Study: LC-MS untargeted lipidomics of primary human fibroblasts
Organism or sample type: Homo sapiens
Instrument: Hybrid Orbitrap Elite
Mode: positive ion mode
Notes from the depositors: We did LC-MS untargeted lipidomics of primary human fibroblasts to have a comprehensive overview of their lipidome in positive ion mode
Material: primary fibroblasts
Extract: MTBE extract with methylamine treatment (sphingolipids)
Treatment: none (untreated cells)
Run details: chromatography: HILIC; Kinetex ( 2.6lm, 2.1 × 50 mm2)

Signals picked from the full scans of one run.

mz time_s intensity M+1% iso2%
360.274 191 5.5e3 - -
255.207 191 4.6e3 - -
400.218 191 4.6e3 - -
442.352 192 1.7e4 - -
212.118 192 1.4e4 - -
216.207 192 1.1e4 - -
279.280 192 1.1e4 - -
217.107 192 1.0e4 - -
277.228 192 7.9e3 - -
307.138 192 5.8e3 - -
356.352 192 5.0e3 - -
290.284 192 3.7e3 - -
215.080 193 1.9e4 - -
358.295 193 1.8e4 - -
293.295 193 1.3e4 - -
708.512 193 1.0e4 - -
766.531 193 8.4e3 - -
378.227 193 8.1e3 - -
366.348 193 6.5e3 - -
516.353 193 6.0e3 - -
760.577 194 1.4e4 - -
340.285 194 1.1e4 - -
368.425 194 1.0e4 - -
610.624 194 7.9e3 - -
628.499 194 6.8e3 - -
526.446 194 6.3e3 - -
536.478 194 1.8e4 - -
236.237 194 1.2e4 - -
264.196 194 1.0e4 - -
398.338 194 8.9e3 - -
662.608 194 8.1e3 - -
298.347 194 7.8e3 - -
906.260 194 7.1e3 - -
269.295 194 6.6e3 - -
408.368 194 6.1e3 - -
364.342 194 5.5e3 - -
598.468 194 5.4e3 - -
269.205 195 2.1e4 - -
450.358 195 1.9e4 - -
722.527 195 1.7e4 59 -
